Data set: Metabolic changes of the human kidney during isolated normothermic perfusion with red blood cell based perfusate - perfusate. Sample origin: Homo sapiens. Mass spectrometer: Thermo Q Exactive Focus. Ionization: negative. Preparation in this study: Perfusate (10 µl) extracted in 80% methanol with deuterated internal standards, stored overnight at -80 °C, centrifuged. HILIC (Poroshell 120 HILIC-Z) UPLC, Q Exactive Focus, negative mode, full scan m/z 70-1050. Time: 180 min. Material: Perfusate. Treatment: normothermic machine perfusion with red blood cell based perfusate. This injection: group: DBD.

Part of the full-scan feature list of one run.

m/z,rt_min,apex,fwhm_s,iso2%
838.001,3.30,7.3e4,15,-
299.985,3.30,6.8e4,23,-
838.665,3.30,4.5e4,9,-
281.054,3.31,1.8e5,30,-
224.007,3.31,9.4e4,80,-
283.051,3.31,6.2e4,28,-
312.908,3.32,1.3e5,44,-
305.976,3.32,4.6e4,23,-
836.669,3.32,4.9e4,7,-
515.992,3.33,5.9e4,13,-
839.997,3.34,4.6e4,11,-
693.333,3.34,3.1e4,16,-
488.491,3.34,3.0e4,28,-
332.915,3.35,1.6e5,46,-
462.989,3.35,1.4e5,36,-
329.482,3.35,1.3e5,32,-
460.992,3.35,1.0e5,35,-
246.982,3.35,9.2e4,32,-
407.988,3.35,5.8e4,8,-
252.973,3.35,4.0e4,24,-
358.979,3.35,3.9e4,25,-
332.477,3.35,3.9e4,4,-
311.911,3.35,3.5e4,42,-
355.983,3.35,7.4e4,21,-
96.987,3.35,4.2e4,20,-
141.973,3.35,2.8e4,40,-
134.990,3.36,3.7e4,8,-
836.004,3.36,5.3e4,13,-
434.892,3.36,3.7e4,27,-
980.001,3.37,3.6e4,7,-
980.667,3.37,3.2e4,6,-
127.943,3.38,1.8e5,43,-
178.949,3.38,6.1e4,35,-
199.954,3.38,5.0e4,31,-
356.915,3.38,4.4e4,29,-
301.982,3.38,1.3e5,36,-
329.922,3.38,9.8e4,41,-
198.934,3.38,8.3e4,94,-
258.921,3.38,5.9e4,39,-
176.952,3.38,5.4e4,18,-
489.490,3.38,3.3e4,11,-
286.912,3.38,3.1e4,59,-
199.970,3.39,2.0e5,41,-
330.481,3.39,1.1e5,32,-
497.658,3.39,3.7e4,24,-
458.995,3.39,3.4e4,27,-
94.990,3.39,1.2e5,46,-
490.489,3.39,3.4e4,20,-
134.854,3.39,3.2e4,8,-
354.985,3.40,8.4e4,23,-
276.931,3.40,8.3e4,45,-
409.986,3.40,6.3e4,10,-
466.983,3.40,5.0e4,32,-
357.981,3.40,4.5e4,23,-
517.989,3.40,3.9e4,30,-
498.990,3.41,5.2e4,18,-
693.998,3.41,2.9e4,25,-
91.967,3.41,1.3e5,46,-
837.001,3.42,4.2e4,13,-
499.655,3.42,3.9e4,11,-
182.856,3.42,3.0e4,94,-
110.917,3.42,1.1e5,42,-
328.484,3.43,1.0e5,36,-
291.209,3.43,4.4e4,79,-
143.970,3.43,2.9e4,36,-
180.946,3.44,3.2e4,27,-
327.485,3.44,5.6e4,34,-
695.995,3.45,2.9e4,15,-
134.937,3.45,3.4e4,2,-
167.834,3.46,8.2e4,55,-
278.937,3.46,4.2e4,30,-
267.123,3.47,2.8e4,17,-
222.010,3.48,6.7e4,78,-
944.004,3.48,3.1e4,3,-
333.915,3.48,2.9e4,31,-
234.931,3.48,4.7e4,37,-
180.859,3.50,7.8e4,94,-
214.144,3.51,3.1e4,27,-
251.945,3.52,1.0e5,47,-
185.022,3.52,4.6e4,49,-
221.970,3.53,5.9e4,65,-
302.066,3.53,3.6e4,30,-
159.942,3.53,3.4e4,51,-
316.889,3.54,1.4e5,54,-
168.832,3.54,9.8e4,70,-
156.944,3.55,7.5e4,59,-
280.937,3.55,6.5e4,67,-
222.968,3.57,2.4e5,67,-
237.008,3.57,8.4e4,14,-
245.043,3.58,6.9e4,22,-
225.024,3.58,4.2e4,13,-
315.893,3.58,4.0e4,42,-
166.835,3.59,2.6e5,76,-
217.030,3.59,3.7e4,45,-
164.057,3.59,3.0e4,27,-
303.050,3.59,4.9e4,12,-
202.960,3.59,3.9e4,40,-
149.031,3.60,1.9e5,32,-
259.022,3.60,5.7e4,56,-
279.056,3.60,5.5e4,17,-
134.936,3.60,5.3e4,8,-
369.155,3.60,1.3e5,79,-
215.032,3.60,1.3e5,69,-
239.005,3.60,8.2e4,13,-
162.930,3.60,4.1e4,22,-
200.806,3.60,3.1e4,20,-
186.002,3.61,8.8e4,23,-
405.132,3.61,5.9e4,37,-
149.025,3.61,5.2e4,29,-
327.071,3.61,4.0e4,18,-
134.854,3.61,3.7e4,2,-
250.948,3.62,2.9e4,13,-
184.005,3.62,1.5e5,21,-
277.059,3.62,1.1e5,33,-
142.925,3.62,7.2e4,29,-
183.934,3.62,6.4e4,8,-
99.925,3.62,4.9e4,68,-
317.889,3.62,3.5e4,48,-
119.985,3.62,3.5e4,51,-
203.946,3.62,3.3e4,14,-
204.942,3.63,5.6e4,14,-
290.919,3.63,5.0e4,18,-
241.002,3.63,2.9e4,15,-
176.961,3.63,1.9e5,22,-
286.925,3.63,1.3e5,18,-
173.968,3.63,1.2e5,20,-
134.852,3.64,5.8e4,4,-
240.910,3.64,3.4e4,17,-
237.916,3.65,1.4e5,29,-
201.983,3.65,7.2e4,22,-
236.918,3.65,3.4e4,32,-
152.883,3.65,1.6e5,45,-
150.886,3.65,1.5e5,47,-
239.912,3.65,9.2e4,47,-
175.964,3.65,5.8e4,23,-
270.797,3.65,4.0e4,41,-
288.922,3.66,1.3e5,18,-
439.969,3.66,6.6e4,33,-
268.801,3.66,6.5e4,29,-
162.934,3.67,6.7e4,26,-
208.845,3.67,4.8e4,36,-
196.020,3.67,4.3e4,18,-
226.996,3.67,1.0e5,99,-
134.936,3.67,5.8e4,5,-
157.944,3.67,3.4e4,28,-
229.119,3.68,6.2e4,39,-
337.034,3.68,5.9e4,25,-
152.035,3.68,3.1e4,17,-
333.040,3.68,1.8e5,26,-
380.013,3.68,1.5e5,52,79
265.039,3.68,5.4e4,18,-
437.972,3.68,5.2e4,37,-
118.969,3.68,5.1e4,61,-
134.047,3.68,3.1e4,30,-
134.853,3.69,5.9e4,7,-
131.035,3.70,1.7e5,17,-
325.055,3.70,4.6e4,36,-
230.801,3.70,3.6e4,26,-
384.007,3.70,3.4e4,25,-
154.881,3.71,6.1e4,39,-
267.036,3.72,4.5e4,25,-
228.993,3.72,4.0e4,33,-
228.803,3.72,2.8e4,25,-
212.839,3.73,3.3e4,35,-
234.802,3.73,3.0e4,26,-
166.022,3.74,7.1e4,41,-
299.060,3.74,3.8e4,25,-
134.937,3.75,5.1e4,3,-
131.071,3.77,6.0e4,53,-
119.976,3.77,3.3e4,34,-
297.063,3.78,5.3e4,26,-
134.853,3.79,5.8e4,3,-
210.842,3.81,7.3e4,37,-
266.803,3.82,4.0e4,24,-
360.059,3.82,3.2e4,24,-
231.802,3.82,2.8e4,20,-
236.799,3.84,4.5e4,22,-
263.084,3.86,7.3e4,28,-
134.854,3.86,5.5e4,5,-
335.037,3.88,1.6e5,26,-
243.135,3.89,2.9e4,34,-
261.087,3.90,2.0e5,28,-
214.021,3.90,8.1e4,46,-
157.976,3.90,7.2e4,58,-
192.033,3.90,6.5e4,35,-
157.027,3.90,4.6e4,33,-
110.036,3.91,3.2e4,36,-
113.048,3.93,1.1e5,28,-
114.056,3.95,3.4e4,31,-
172.072,3.96,7.6e4,27,-
134.936,3.96,6.7e4,15,-
174.023,3.96,4.3e4,26,-
157.036,3.96,4.3e4,24,-
126.031,3.97,4.7e4,32,-
255.822,3.97,3.5e4,22,-
257.820,3.98,4.1e4,21,-
263.817,3.98,3.2e4,20,-
211.977,3.99,1.3e5,35,-
261.822,4.00,4.8e4,19,-
138.895,4.00,3.2e4,47,-
